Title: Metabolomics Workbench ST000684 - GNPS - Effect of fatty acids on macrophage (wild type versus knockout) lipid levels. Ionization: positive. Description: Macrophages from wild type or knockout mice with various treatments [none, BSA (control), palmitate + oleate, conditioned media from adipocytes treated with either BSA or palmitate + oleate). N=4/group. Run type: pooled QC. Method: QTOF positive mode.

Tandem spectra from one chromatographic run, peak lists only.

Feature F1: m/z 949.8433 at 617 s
       M/Z          I
  311.2363          5
  339.2885          6
  601.5168         18
  602.5209         30
  603.5336         62
  604.5370        100
  625.5190          5
  626.5184          8
  627.5306          7
  628.5367         14
  648.5068          7
  649.5175         21
  650.5219         47
  651.5321          6
  652.5378         13
  676.5374          5
  932.7773         40
  946.7703          3

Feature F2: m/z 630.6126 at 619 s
       M/Z          I
  250.2582          1
  252.2589          1
  262.2506         18
  264.2683         22
  280.2548          3
  282.2768          2
  366.3770          1
  469.4217          1
  600.6151          1
  612.5650          1
  612.5928          2
  612.6127          3
  612.6548          1
  613.6134          1
  630.6194        100

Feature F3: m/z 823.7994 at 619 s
       M/Z          I
  211.2046          2
  239.2360          2
  265.2514          2
  521.4575          6
  522.4604         11
  523.4716         58
  524.4744         80
  549.4868         69
  550.4900        100
  551.5024         20
  552.5066         38
  577.5196         42
  578.5219         78
  580.5355          2
  605.5492          3
  606.5546          8
  806.7325          6
  821.1310          3

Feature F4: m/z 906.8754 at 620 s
       M/Z          I
   74.0977         11
   88.1131          8
  102.1279        100
  575.5084          5
  577.5223          7
  578.5275          4
  589.5263          6
  591.5314          8
  601.5223          4
  604.5452          4
  623.4891          6
  649.5361          4
  650.6514          6
  888.8519          4
  888.8873          5
  889.7518          7

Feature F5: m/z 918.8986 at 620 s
       M/Z          I
   88.1130         87
  575.5078          2
  603.5302          8
  605.5476          3
  612.8850          3
  613.8929         53
  614.8956        100
  615.8995          4
  901.7833          2
  915.9229          2

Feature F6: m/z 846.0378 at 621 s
       M/Z          I
  547.4684         52
  547.4922         29
  548.4849         10
  549.4665          8
  549.4865        100
  550.4916          7
  551.5067         20
  573.4832         63
  573.5189         26
  575.4987         71
  575.5338         15
  577.5231         20
  601.5123         44
  620.8368          8
  758.5894         28
  827.8353         12
  828.6924         20
  829.7288          6

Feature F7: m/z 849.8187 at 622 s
       M/Z          I
  239.2377          3
  263.2383          4
  313.2747          4
  547.4745          3
  548.4767          6
  549.4883         43
  550.4913         60
  551.5031         48
  552.5062         68
  575.5031         71
  576.5065        100
  577.5181         37
  578.5216         45
  603.5356         11
  604.5397         27
  814.7346          2
  832.7495          9
  847.0605          4

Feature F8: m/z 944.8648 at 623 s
       M/Z          I
   88.1127         55
  941.8433          1
  944.8644        100

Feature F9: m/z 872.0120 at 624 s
       M/Z          I
  265.2666          4
  313.2766          6
  551.4991         25
  573.4878         36
  574.5041         12
  575.5006        100
  576.5025          5
  577.5288         20
  597.5183          4
  598.5001         12
  599.5008         88
  600.4891          6
  601.5103          7
  601.5344          8
  836.7136          7
  854.8192          5
  855.7363         28
  855.7742         10

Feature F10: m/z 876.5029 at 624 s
       M/Z          I
  263.2366          6
  264.2400          5
  265.2500          4
  314.2774          3
  575.5016         52
  576.5049         94
  577.5090         94
  578.5198         92
  579.5231         78
  601.5178         49
  602.5208        100
  603.5233         90
  604.5382         14
  605.5396         16
  841.7562          8
  858.7621          3
  859.7652         49
  873.9954          6

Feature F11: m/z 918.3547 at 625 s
       M/Z          I
  611.9048          3
  612.8858         24
  613.8906        100
  614.8982         26
  615.8968          2
  915.4120          2
  918.3516         87

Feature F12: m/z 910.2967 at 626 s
       M/Z          I
  537.4864          1
  589.5135          2
  605.8406         15
  606.8460         18
  607.8533         17
  608.8578         15
  609.8639          9
  610.8718          8
  611.8769          5
  612.8736          2
  612.9035          1
  623.5253          1
  628.5551          1
  637.5423          2
  817.5292          1
  831.5353          1
  893.7649          1
  910.3051        100

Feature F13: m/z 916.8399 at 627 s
       M/Z          I
   59.0623          2
  611.8793         16
  612.8848        100
  613.8917         64
  614.8947          7

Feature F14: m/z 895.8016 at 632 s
       M/Z          I
   88.1128        100
   89.1165         14
  550.5003          5
  551.5088          6
  552.5135          5
  553.4993          4
  553.5285          4
  577.5153          9
  578.5288         11
  579.5241         11
  598.5096          5
  617.4937          4
  624.5168          8
  830.6546          4

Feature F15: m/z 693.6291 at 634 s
       M/Z          I
  135.1148          2
  147.1142          2
  148.1193          2
  149.1249          2
  161.1314          3
  162.1354          2
  234.2269          2
  243.2101          2
  244.2170          2
  260.2489          2
  288.2753          2
  369.3506         27
  370.3549         92
  371.3578        100
  372.3617         42
  579.5245          3
  676.6061          5
  693.6275         65

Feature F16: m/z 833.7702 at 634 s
       M/Z          I
  239.2332          3
  313.2685          3
  538.5022          4
  538.5292          3
  549.4847         11
  551.5026         63
  559.5038          2
  561.4920          2
  562.5371          2
  575.6368          2
  577.5195        100
  578.5286          5
  579.5441          5
  588.5494          2
  603.5454          2
  604.5167          3
  605.5455          2
  833.7619         98

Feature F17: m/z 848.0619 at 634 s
       M/Z          I
  547.4752          4
  548.4716          7
  548.5102          3
  549.4860         64
  550.4815         13
  551.5032         39
  565.4991          3
  573.4738          5
  574.4799          5
  574.5038          9
  575.5019        100
  576.5089          7
  577.5116         25
  602.5126          3
  602.5320          3
  603.5242          8
  603.5540          4
  830.7307          5

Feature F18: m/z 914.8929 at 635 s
       M/Z          I
  264.2653         13
  565.5162          3
  577.5249          3
  589.5172          4
  591.5311         14
  599.5068          6
  601.5171         28
  603.5374          8
  613.5136          4
  614.6221         14
  615.5334         40
  617.5492         36
  627.5350         13
  632.6384          4
  634.6535          5
  641.5461          6
  896.8782        100
  897.7910         16

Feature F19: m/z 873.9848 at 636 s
       M/Z          I
  551.5026          5
  573.4936         11
  574.4747          8
  574.5888          8
  575.5059        100
  576.5107         45
  577.5188         82
  578.5308          6
  599.5035         11
  599.5264          7
  600.5058         26
  601.5171         82
  602.5209          6
  603.5389         11
  786.5837          6
  856.7307         12
  856.7736          8
  857.7983          7

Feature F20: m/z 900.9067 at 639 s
       M/Z          I
  263.2365          2
  265.2556          2
  339.2900          2
  575.5021          5
  577.5204          7
  578.5246          2
  579.5327         10
  599.5071         13
  600.5129          2
  601.5178        100
  602.5168          3
  603.5314         64
  604.5461          3
  605.5345          2
  605.5548          2
  627.5345         11
  865.7757          3
  883.7729         15

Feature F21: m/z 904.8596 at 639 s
       M/Z          I
  265.2497          2
  340.2907          2
  575.5014          8
  576.5019          2
  577.5127          4
  578.5220          4
  579.5259          4
  601.5196         14
  602.5217         48
  603.5284         72
  604.5366         86
  605.5404        100
  606.5524         41
  607.5563         47
  630.5522          6
  631.5591         12
  869.7877          3
  887.7963         21

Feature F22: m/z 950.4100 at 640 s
       M/Z          I
  102.1281          1
  267.2703          3
  301.1416          1
  577.5219         15
  603.5290          2
  605.5532          2
  612.8786          2
  613.8923         20
  614.8894          2
  614.9183          1
  644.9288          1
  644.9538          2
  645.9483         44
  646.9509          4
  649.5366          3
  651.5569         18
  677.5702         20
  950.4081        100

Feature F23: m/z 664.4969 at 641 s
       M/Z          I
  147.1196          3
  149.1368          2
  233.2322          2
  367.3333          3
  368.1928          2
  369.3521        100
  383.1561          2
  440.2047          5
  495.2765          5
  496.2735          8
  549.4952         11
  551.3239          3
  552.3297         10
  608.4047         11
  629.5347          8
  647.5548          2
  647.5847          3
  647.6648         10

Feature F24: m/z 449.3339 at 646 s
       M/Z          I
   59.0628        100

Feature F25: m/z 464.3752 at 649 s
       M/Z          I
   74.0976         57
   88.1140          5
   88.1224          1
  149.0218          3
  186.2325          1
  301.1343          1
  363.2679          2
  377.2306         10
  381.2056          1
  446.1412          3
  447.1046          1
  464.3763        100

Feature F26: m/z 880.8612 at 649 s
       M/Z          I
  239.2365          1
  265.2525          1
  551.5012         15
  552.5026          1
  553.5045          1
  577.5186         24
  578.5222         76
  579.5268         95
  580.5366         74
  581.5400         76
  605.5505         21
  606.5535         74
  607.5577        100
  608.5637          3
  609.5725          2
  635.5858          1
  863.7970          5
  878.0054          2

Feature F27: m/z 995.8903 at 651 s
       M/Z          I
  578.5098          3
  580.5497          2
  626.5151          2
  674.6208          5
  739.7171          2
  871.7834          3
  910.7885         62
  911.8008          7
  913.8027          1
  935.6923          3
  935.7233          2
  935.7715          2
  935.8182          7
  937.8176          5
  977.9548          2
  978.8169          2
  978.8545          5
  995.8821        100

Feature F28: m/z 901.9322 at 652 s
       M/Z          I
  578.5106          5
  578.5510          3
  579.5331         20
  599.5092          4
  600.5056          6
  601.5180         54
  602.5215        100
  602.6112          6
  603.5350         84
  604.5380         62
  605.5558         12
  606.5535          4
  628.5253          7
  629.5458          6
  866.8139          4
  884.7839         23
  885.7907          4
  901.9249          4

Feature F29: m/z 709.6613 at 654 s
       M/Z          I
   59.0621         29
   88.1163          3
  369.3636          3
  594.5076          3
  650.1733          4
  700.9098          1
  709.6586        100

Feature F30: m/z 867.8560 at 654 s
       M/Z          I
  253.2521          2
  254.2561          1
  565.5184          1
  566.5224          2
  578.6853          1
  579.5326         69
  580.5360        100
  581.5398          2
  594.5490          2
  865.0477          1

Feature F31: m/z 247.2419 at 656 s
       M/Z          I
   57.0701          1
   69.0721          5
   79.0553          1
   85.9440         10
  104.9946          4
  121.0977          3
  127.9562         54
  135.1176          6
  145.9650          2
  169.9656        100
  186.9917         77
  212.1378         18
  230.1597         25
  247.2442         44

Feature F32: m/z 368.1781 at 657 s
       M/Z          I
   88.1130        100
   89.1159         46
   90.1095          1
   90.1209          4
  102.1292          5
  161.1344          2
  175.1486          2
  215.1819          2
  261.2572          2
  323.2979          5
  351.2324          2
  351.2522          1

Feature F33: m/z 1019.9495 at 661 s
       M/Z          I
  147.1161          1
  161.1312          1
  233.2266          1
  243.2125          1
  287.2741          1
  369.3521         38
  370.3546          1
  651.6105          1
  698.5971          1
  731.6580          1
  731.6816          1
  737.6899          4
  911.8130          1
  912.8076          1
  937.8180         25
  938.8171          4
 1019.9500        100

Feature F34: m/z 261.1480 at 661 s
       M/Z          I
   95.0842         13
   98.9752        100
   99.9810         31
  140.0054         20
  141.0003         45
  156.9853         10
  159.0021         22
  159.0390         13
  159.9962         33
  160.0284         17
  200.9332         22
  200.9938         11
  201.0591         63
  217.0464          8
  220.0268         26
  226.1859          8
  242.9733         16
  243.1744         23

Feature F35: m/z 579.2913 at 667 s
       M/Z          I
  301.1411        100
  579.2928         17

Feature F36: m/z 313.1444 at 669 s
       M/Z          I
   65.0381          1
   74.0610          1
   80.9468          2
   91.0548         70
  105.0287          6
  124.0737          1
  137.1344          1
  149.0218        100
  151.1158          2
  205.0864         25
  212.0822          2
  239.0803          2
  269.0291          2
  278.1352          2
  295.1907          4
  296.1934          2
  296.2115          1
  313.1484         36

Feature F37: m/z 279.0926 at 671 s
       M/Z          I
   57.0722          1
   65.0401          2
   93.0339          3
  121.0280         10
  149.0222        100
  205.0854         11

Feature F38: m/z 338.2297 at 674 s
       M/Z          I
   59.0628        100
   60.0648         21
   60.0830         42
   71.0827          3
   83.0821          4
   84.0781          5
   88.1125          8
  149.0232         29
  169.0669          5
  205.0742          7
  256.2615         18
  278.0255          3
  279.0513         14
  279.1716         10
  296.9112          9
  321.2108          9
  321.3056          5
  338.2289         74

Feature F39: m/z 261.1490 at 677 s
       M/Z          I
   88.1143         37
   97.0711         11
   97.9890          7
   98.9752        100
   99.9793         30
  140.0012         22
  140.9602         22
  140.9723         18
  141.0019         38
  142.0381          9
  158.9974         21
  159.0281         45
  159.9988         26
  160.0375         43
  201.0498         37
  202.0808         16
  219.9585         22
  242.9652          6

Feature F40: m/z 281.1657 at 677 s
       M/Z          I
   93.0352          2
  121.0289          4
  122.0305          3
  123.0336          3
  149.0222         40
  150.0261         77
  151.0276        100
  205.0861          3
  206.0907          8
  207.0921         18
  281.1643         21

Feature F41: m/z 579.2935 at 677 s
       M/Z          I
  301.1407        100
  579.2928         16

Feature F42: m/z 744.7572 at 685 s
       M/Z          I
   97.1008          2
  111.1149          2
  125.1317          3
  153.1650          2
  195.2166          2
  279.2294          5
  298.2667          4
  447.4913         28
  464.5174          4
  489.4784          2
  503.4870          2
  517.5049          3
  543.5827          5
  603.5288          2
  666.7994          2
  691.4961          2
  727.7328         67
  744.7637        100

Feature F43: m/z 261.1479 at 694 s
       M/Z          I
   98.9756        100
   99.9801         32
  139.9998         24
  140.9642         14
  140.9969         14
  142.0365         24
  158.9939         22
  159.0334         21
  160.0054         31
  160.0297         16
  200.9584         47
  201.0214          7
  201.0742         16
  203.1174         32
  220.0946         10
  242.9648         49
  243.1171          8
  244.1536         11

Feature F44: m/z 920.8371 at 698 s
       M/Z          I
  161.1333          2
  367.3404          4
  369.3530         26
  535.4728          4
  551.5002          6
  563.5634          3
  577.5417          3
  578.5362          3
  599.5115          3
  619.6071         12
  621.6197         19
  623.5794         95
  647.6360        100
  675.6788          3
  885.9160          3
  903.8143          4
  903.8806         18
  903.9406          3

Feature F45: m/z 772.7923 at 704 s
       M/Z          I
   97.1027          2
  111.1171          2
  184.0709          2
  279.2294          4
  298.2746          3
  301.1393          2
  413.2645          7
  419.3789          2
  433.4011          2
  447.4197          2
  475.5244         27
  492.5492          5
  517.5118          2
  531.5077          2
  545.5189          2
  571.6142          4
  755.7637         63
  772.7879        100

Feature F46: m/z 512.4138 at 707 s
       M/Z          I
   89.0620          4
  133.0845          9
  177.1099          7
  239.1465          3
  256.2603         12
  283.2670         13
  294.2004          4
  327.2002         33
  350.8222          3
  390.9117          3
  393.2562          3
  468.8835          4
  477.2455         10
  495.2291          5
  495.2589          4
  495.3238          3
  495.3919         16
  512.4179        100

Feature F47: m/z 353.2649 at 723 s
       M/Z          I
   59.0620          1
   74.0972         47
   75.0548          1
   75.1003         13
   88.1119          2
  118.9722          1
  210.1236          1
  210.9976          1
  226.9938          1
  232.9162          1
  248.9773          5
  270.1117          1
  270.1399          1
  280.0975          1
  290.9561          1
  292.9761          2
  293.0846          1
  353.2618        100
